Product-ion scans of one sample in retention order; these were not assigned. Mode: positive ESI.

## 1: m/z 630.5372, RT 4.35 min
80.053:24 87.043:21 89.058:72 102.066:21 111.072:3 117.089:4 124.078:33 131.069:10 133.084:100 134.087:4 144.074:10 146.091:27 155.097:29 164.103:3 166.087:14 168.103:12 175.098:5 177.110:86 178.114:3 188.101:11 190.120:11 199.123:27 210.112:7 221.135:20 222.142:4 232.126:5 243.150:7 265.162:14 276.152:4 283.167:4 309.184:5 331.170:5 393.198:3 397.245:4 437.227:6 525.280:4

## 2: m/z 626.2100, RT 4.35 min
80.054:18 87.041:20 89.058:100 102.066:42 113.059:6 117.089:8 124.078:45 131.067:8 133.083:99 134.088:6 144.074:7 146.092:30 155.096:27 161.115:6 166.088:22 168.103:21 175.092:5 177.107:67 188.101:11 190.116:7 199.123:21 210.114:6 221.134:38 225.120:5 232.125:8 243.150:14 254.141:8 265.159:13 266.163:5 287.165:5 327.196:7 353.216:7 371.217:7 622.018:6 623.022:47 624.022:14

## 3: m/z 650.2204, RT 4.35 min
80.052:16 87.042:20 89.058:90 90.064:4 102.067:34 107.068:6 117.090:11 124.078:38 131.067:7 133.083:100 144.074:10 146.091:17 155.097:22 166.087:16 168.105:18 177.109:56 188.098:14 189.041:4 190.117:12 199.122:16 201.109:5 203.123:4 210.114:9 212.126:8 221.133:35 222.136:8 232.127:8 243.148:13 250.801:4 254.143:8 265.159:12 276.149:4 298.166:5 337.101:76 338.106:11 353.211:4

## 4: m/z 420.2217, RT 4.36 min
130.063:19 166.083:23 180.099:6 181.101:1 212.137:1 219.089:1 220.094:4 221.102:3 222.110:4 235.120:4 236.129:2 249.138:2 277.128:1 280.117:5 281.121:2 291.165:22 292.166:3 293.168:2 295.079:1 295.140:100 296.142:17 297.145:3 303.163:13 304.168:4 368.256:4 369.272:1 386.265:4

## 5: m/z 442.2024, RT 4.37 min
84.082:8 89.057:5 126.093:5 134.046:5 141.063:5 142.879:8 150.094:6 153.072:7 185.111:5 188.063:8 191.057:6 197.011:6 202.082:14 209.132:5 241.216:4 256.861:7 265.100:9 285.096:6 293.067:5 309.164:5 310.930:6 313.148:14 317.124:17 319.142:10 320.029:8 325.141:5 367.288:4 378.211:4 385.981:6 389.277:5 391.010:6 394.168:4 427.272:5 428.927:6 439.722:5 442.205:100

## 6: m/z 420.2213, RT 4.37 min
120.078:2 130.062:22 131.068:1 154.063:1 164.068:2 165.055:1 166.084:18 180.100:6 181.102:2 206.087:1 219.088:1 220.093:1 221.103:3 223.116:1 233.101:1 235.121:2 249.140:2 277.127:2 280.118:7 281.120:1 291.167:19 292.167:3 294.073:1 295.140:100 296.141:18 297.149:2 303.165:13 304.176:1 343.001:1 350.260:1 368.251:1 369.278:1 383.298:1 386.256:1 401.297:1 402.318:2

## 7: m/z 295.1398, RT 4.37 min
85.098:8 92.055:6 117.055:7 120.076:4 125.058:5 132.079:5 132.145:6 133.034:6 133.113:6 135.005:5 152.054:6 157.075:9 158.946:4 160.985:9 169.971:8 177.093:7 178.979:7 181.074:7 181.123:8 198.080:6 201.046:8 212.918:5 212.993:5 218.091:5 235.121:24 236.132:7 245.147:5 248.103:6 253.962:6 256.136:7 272.120:5 277.147:6 280.099:5 293.128:8 293.160:5 295.141:100

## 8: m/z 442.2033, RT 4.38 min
115.072:6 137.128:7 149.126:10 159.116:7 165.093:6 188.065:15 189.072:13 196.022:6 202.005:6 202.076:9 203.979:8 209.131:6 211.006:6 223.117:6 247.148:11 256.118:6 277.812:10 297.238:8 314.247:7 317.122:19 318.139:6 321.007:6 325.145:11 325.192:6 343.177:6 351.971:6 358.091:6 365.140:6 395.038:6 400.067:6 403.245:6 404.004:6 411.159:6 423.341:6 430.731:6 442.201:100

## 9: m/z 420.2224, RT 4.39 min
124.076:1 130.062:14 164.068:1 166.084:21 167.087:2 180.098:4 207.090:1 220.094:1 221.104:2 222.107:2 235.118:5 241.104:1 249.134:2 277.132:2 280.118:3 291.164:24 292.172:3 295.140:100 296.141:16 297.147:3 303.167:9 304.166:2 383.295:2 401.305:3 402.296:1

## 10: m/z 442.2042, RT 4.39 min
89.058:9 110.870:18 149.055:6 155.096:9 168.135:6 185.131:8 190.092:6 193.003:7 202.081:15 221.083:5 251.110:7 270.254:11 271.202:6 280.189:9 281.147:7 285.087:7 301.161:9 313.159:15 317.125:27 318.131:7 319.121:8 325.142:9 326.163:5 337.209:6 362.032:8 362.966:10 364.448:7 365.272:6 383.085:6 391.200:10 403.308:6 417.076:7 419.228:9 420.007:6 421.714:8 442.205:100

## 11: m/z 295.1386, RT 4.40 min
83.086:10 84.077:4 93.062:5 122.055:5 124.073:8 125.086:10 130.066:9 133.096:8 148.041:6 152.054:4 164.069:8 177.018:5 177.087:5 179.014:6 179.065:6 181.092:5 191.139:4 192.067:4 195.064:5 219.089:7 220.093:4 226.039:4 235.120:7 236.124:10 238.062:8 238.126:7 239.068:4 249.996:4 250.943:6 254.892:5 274.076:6 275.167:5 277.142:9 279.214:5 293.168:9 295.139:100

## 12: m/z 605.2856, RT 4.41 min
80.055:10 87.045:15 89.058:100 102.066:34 124.078:52 133.082:87 146.091:32 148.073:8 155.097:17 164.104:8 166.084:33 167.090:8 168.101:23 177.109:34 180.098:8 188.102:8 190.119:22 199.089:10 199.124:11 210.112:23 212.137:8 221.137:32 229.129:12 239.148:8 243.141:16 273.122:11 278.145:9 283.168:11 289.150:42 291.166:26 324.198:8 474.519:8 516.310:9 531.060:8 550.515:8 605.288:12

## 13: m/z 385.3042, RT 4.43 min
95.084:9 109.098:8 113.092:12 115.071:6 119.080:12 121.099:15 123.116:7 129.088:5 133.098:7 145.099:16 147.115:9 149.134:8 158.108:7 163.148:8 167.093:5 175.144:9 189.164:6 197.114:5 213.161:9 227.182:7 228.179:9 239.177:8 251.178:7 253.182:6 254.198:5 263.199:5 281.220:6 289.208:6 291.239:6 305.106:5 349.282:11 353.244:5 367.293:16 376.210:6 383.259:7 385.305:100

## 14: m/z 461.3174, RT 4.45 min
107.085:2 112.086:3 150.084:2 153.077:2 169.122:2 190.046:2 193.125:2 208.034:2 215.135:3 221.137:2 230.133:2 233.037:3 237.171:3 240.186:3 256.119:2 258.069:2 258.159:3 283.012:2 283.163:2 288.037:2 298.015:3 306.148:3 319.229:2 337.998:2 349.190:3 353.242:2 409.274:5 410.267:2 411.659:3 419.244:3 432.797:3 458.729:2 458.822:3 459.212:2 459.274:3 461.317:100

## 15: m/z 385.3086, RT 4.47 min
81.067:9 95.083:9 101.056:9 107.084:12 112.083:10 119.082:9 123.006:9 129.091:27 131.081:11 145.094:10 159.113:27 171.115:12 185.140:14 189.008:10 202.167:10 206.140:9 225.073:9 227.170:9 230.163:9 237.174:12 241.030:9 241.193:26 251.203:15 254.144:11 257.192:9 289.158:11 289.212:12 321.181:10 322.156:10 334.099:21 349.279:18 349.904:9 353.237:10 367.295:14 371.251:28 385.307:100

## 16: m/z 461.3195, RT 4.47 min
125.078:7 137.095:6 144.076:5 174.088:9 175.143:6 177.106:7 185.001:5 193.151:5 215.968:4 237.141:5 239.104:6 251.127:5 253.160:6 254.092:10 281.190:4 299.055:5 318.121:6 333.025:7 336.093:5 340.024:6 344.050:5 365.186:6 365.232:7 382.226:7 391.100:5 401.713:5 405.334:6 407.057:5 409.256:6 415.116:6 418.204:4 442.226:5 445.299:5 445.332:5 446.313:5 461.318:100

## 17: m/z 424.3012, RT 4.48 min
123.080:2 133.099:2 145.100:2 147.116:2 157.104:2 169.098:2 173.127:2 209.125:2 211.146:3 225.158:2 227.140:3 229.157:4 245.155:3 247.168:3 253.160:2 253.190:2 257.152:2 259.165:3 265.192:2 283.200:3 295.203:3 301.215:2 311.195:2 335.233:11 353.243:21 354.245:9 371.195:3 371.253:100 372.256:24 373.259:5 389.265:5 390.262:2 407.177:2 409.197:2 417.241:4 424.301:35

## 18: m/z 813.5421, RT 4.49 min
159.114:1 169.097:1 185.130:1 197.130:1 211.145:2 227.141:1 229.156:2 245.151:2 253.191:1 259.167:2 265.194:1 271.170:1 283.204:1 311.197:1 317.222:1 335.233:8 336.236:2 353.243:27 354.247:6 355.255:2 356.267:1 371.254:100 372.257:26 373.263:6 374.270:1 389.263:12 390.264:3 407.271:2 425.288:1 795.533:2 796.535:1 813.543:13

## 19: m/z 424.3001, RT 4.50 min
119.083:1 123.078:2 145.103:2 147.115:2 157.100:2 159.114:6 171.116:1 173.132:2 193.124:2 197.131:2 199.144:3 209.130:2 211.145:3 223.146:2 225.169:2 229.154:3 241.159:1 247.166:2 253.190:2 259.165:3 265.191:3 271.169:2 301.213:2 311.202:2 335.234:9 336.233:3 353.243:24 354.248:7 355.258:6 371.184:2 371.254:100 372.257:26 373.263:9 389.267:7 417.245:2 424.302:32

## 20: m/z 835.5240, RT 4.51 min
213.159:2 227.142:2 245.150:3 337.247:3 353.245:2 355.259:77 356.263:17 357.266:2 371.255:10 372.257:3 373.270:42 374.272:13 375.277:1 391.278:4 424.299:13 425.303:4 426.316:36 427.318:7 429.256:56 430.260:12 431.272:100 432.274:19 445.220:1 447.234:2 449.281:9 450.281:2 463.234:2 465.246:2 631.403:1 632.403:4 632.909:3 633.412:2 799.553:1 817.572:14 818.580:8 819.582:2

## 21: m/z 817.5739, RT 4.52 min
147.115:1 159.115:2 161.130:1 173.130:1 185.131:1 199.145:3 211.145:1 213.161:4 227.141:1 227.176:2 239.177:1 241.192:2 245.150:4 247.166:2 254.200:2 255.207:1 259.167:2 261.182:2 273.181:2 319.238:2 337.249:4 355.259:100 356.262:25 357.266:3 371.255:1 373.269:65 374.273:17 375.276:2 391.280:6 392.283:2 781.553:2 782.555:1 799.563:8 800.568:5 801.571:1 817.574:27

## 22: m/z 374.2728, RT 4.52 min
119.084:3 131.084:3 133.100:2 143.084:2 145.100:5 147.115:3 157.099:3 159.115:6 161.130:2 171.115:3 173.130:2 183.115:2 185.130:4 187.145:2 197.130:2 199.146:5 209.130:2 211.146:2 213.161:6 227.141:3 227.176:4 239.177:10 240.180:2 241.192:2 245.151:8 247.166:2 254.200:6 255.206:3 259.166:2 273.181:3 319.238:3 337.249:6 355.259:100 356.262:28 357.265:3 374.273:9

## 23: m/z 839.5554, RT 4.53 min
355.259:15 356.263:11 357.267:2 373.268:6 374.273:5 375.276:1 426.316:3 427.320:3 428.320:1 429.257:2 431.272:100 432.276:26 433.279:4 447.237:2 449.282:7 450.284:2 465.246:3 632.407:5 632.908:4 633.410:2 818.575:3 819.583:2 839.556:23

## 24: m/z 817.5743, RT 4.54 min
145.099:1 159.115:2 161.131:1 185.130:1 199.145:2 211.146:1 213.162:4 215.176:1 227.140:1 227.177:2 239.177:1 241.193:1 245.151:4 247.166:2 254.199:2 255.206:1 259.166:1 261.182:2 273.181:2 319.239:2 337.249:4 338.252:1 355.259:100 356.263:25 357.266:3 373.269:73 374.273:19 375.276:3 391.280:7 392.283:2 781.553:2 782.557:1 799.564:9 800.567:5 801.570:1 817.575:29

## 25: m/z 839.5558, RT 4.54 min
355.259:14 356.262:10 357.265:2 373.269:6 374.273:5 375.278:1 426.316:3 427.319:4 428.323:1 431.272:100 432.276:26 433.278:4 447.237:2 449.281:6 450.286:2 465.247:3 632.408:5 632.909:4 633.411:2 818.579:3 819.581:2 839.556:23

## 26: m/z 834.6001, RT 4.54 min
199.145:2 213.161:4 227.178:2 245.150:4 247.167:2 254.200:1 259.168:1 261.181:1 337.249:4 338.253:1 355.259:100 356.262:24 357.266:3 373.270:57 374.273:13 375.273:2 391.280:4 426.317:38 427.320:11 428.321:2 429.254:1 431.272:100 432.276:14 447.238:4 449.282:6 465.247:7 466.253:2 483.258:1 632.406:8 632.910:5 633.414:2 799.561:2 817.573:20 818.579:12 819.582:3 834.597:2

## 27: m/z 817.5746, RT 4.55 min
147.115:1 159.114:2 185.131:1 199.146:2 213.162:4 227.140:2 227.177:2 241.191:1 245.151:3 247.166:2 254.200:2 255.206:1 259.166:1 261.182:2 273.182:1 319.238:2 337.249:4 355.259:100 356.263:25 357.266:4 373.270:69 374.273:19 375.277:3 391.280:6 392.284:2 781.554:3 782.553:1 799.564:10 800.567:5 801.574:1 817.575:33

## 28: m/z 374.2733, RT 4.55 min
119.084:2 131.085:2 133.100:2 145.100:5 147.115:2 157.099:2 159.115:6 161.130:2 171.115:2 173.131:2 183.114:2 185.131:4 187.147:1 197.130:1 199.147:5 211.145:2 213.162:6 225.161:1 227.141:2 227.176:5 239.177:8 240.181:2 241.192:1 245.151:7 246.154:2 247.167:2 254.200:6 255.205:3 273.182:4 319.238:2 337.249:6 338.252:2 355.259:100 356.262:29 357.267:4 374.273:9

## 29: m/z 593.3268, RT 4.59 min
121.085:3 123.156:2 124.076:3 140.066:6 163.092:2 164.068:10 165.073:2 180.100:100 181.103:5 196.957:2 210.111:3 285.156:2 286.158:2 291.164:2 299.135:2 303.167:89 304.174:12 343.162:69 344.167:20 345.176:3 355.268:4 431.276:5 443.455:2 465.229:2 466.222:9 468.248:19 469.254:3 531.256:2 555.259:6 573.268:10 574.283:2 590.299:6 591.215:3 591.262:3 591.311:33 593.333:31

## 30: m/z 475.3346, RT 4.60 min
81.068:7 89.057:6 116.996:6 117.056:6 123.059:10 140.072:6 190.120:6 192.961:6 205.156:6 207.986:7 209.117:5 211.141:5 217.074:7 237.112:6 251.090:5 281.165:5 292.112:6 303.167:5 319.124:6 332.223:5 339.063:8 357.172:5 365.022:5 374.945:6 387.047:6 391.296:5 394.171:7 408.733:5 410.263:18 412.668:7 431.278:29 432.301:8 432.999:5 455.257:6 473.298:16 475.336:100

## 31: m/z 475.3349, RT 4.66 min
80.944:10 82.945:10 137.095:5 140.069:5 175.117:5 181.104:6 182.084:5 202.166:5 249.078:5 274.147:6 278.082:6 281.095:7 283.134:6 291.079:6 303.173:8 329.119:5 381.195:5 385.335:5 387.702:5 404.703:6 416.077:5 424.749:5 431.246:14 432.241:6 442.307:6 443.012:5 449.048:5 449.270:8 455.319:5 464.743:7 467.268:12 472.304:5 473.272:6 473.313:8 473.687:5 475.336:100

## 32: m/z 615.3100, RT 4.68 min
81.062:5 146.057:15 166.089:4 172.943:4 175.145:8 177.163:6 180.104:5 188.065:6 190.078:6 199.110:5 202.081:27 203.086:4 238.736:5 243.937:5 276.128:4 281.177:6 313.148:97 314.152:12 315.165:5 325.147:46 326.153:9 327.135:5 337.107:8 353.214:5 357.281:5 358.275:4 363.034:4 365.134:5 409.956:6 417.284:4 422.698:5 460.310:4 493.203:6 511.315:5 613.306:5 615.310:100

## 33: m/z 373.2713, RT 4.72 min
121.099:10 145.045:11 151.110:9 157.101:18 159.021:13 159.124:10 176.024:9 177.091:10 196.118:8 201.163:13 209.126:17 212.153:9 213.166:14 217.100:10 224.064:10 227.177:13 228.183:16 239.180:27 240.182:9 245.159:14 255.169:13 256.175:11 257.153:16 259.168:12 313.951:13 321.263:8 327.058:10 335.238:11 355.263:100 356.262:18 356.291:18 357.249:16 357.288:24 357.726:10 371.245:11 373.269:52

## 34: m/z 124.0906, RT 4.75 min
83.047:23 84.961:100

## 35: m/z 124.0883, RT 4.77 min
81.036:8 81.068:4 84.059:5 84.961:6 114.960:6 124.084:100

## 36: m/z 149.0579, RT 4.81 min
86.058:7 88.949:5 91.055:6 105.033:28 106.034:3 107.084:7 110.973:5 121.038:5 138.027:6 149.059:100

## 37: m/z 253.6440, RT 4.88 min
84.041:8 110.094:7 119.031:5 131.085:6 133.056:7 147.116:4 148.065:8 149.133:6 155.103:7 160.125:6 171.114:6 175.082:8 185.101:5 195.098:8 196.107:14 203.038:6 203.123:11 205.059:8 206.113:16 209.058:7 215.120:32 224.125:100 225.122:7 229.070:5 233.128:35 235.820:6 236.134:6 238.111:6 241.085:9 242.136:6 243.938:6 244.846:9

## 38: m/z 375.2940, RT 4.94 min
83.085:12 95.085:6 124.073:5 133.092:5 143.066:6 147.115:7 148.119:5 149.132:7 151.151:5 159.119:7 161.130:14 173.092:5 175.149:12 217.167:7 225.161:5 227.145:5 229.166:9 243.214:5 249.193:6 254.209:6 273.190:6 287.144:6 318.132:6 329.183:6 334.011:5 337.845:6 338.141:6 339.266:16 340.276:7 355.261:32 356.259:5 357.044:5 357.278:100 358.284:32 373.273:16 373.381:7

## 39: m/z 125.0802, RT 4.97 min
83.060:100 84.947:93 102.971:96

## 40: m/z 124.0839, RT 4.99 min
84.958:6 120.978:4 124.086:100

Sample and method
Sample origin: Homo sapiens
Acquired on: impact
Clinical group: healthy
Method: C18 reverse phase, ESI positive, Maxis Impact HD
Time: day 18
Material: feces
Extract: ethanol-water (9:1)
Dataset: Malawi Legume Study
Keywords: Stool, metabolomics
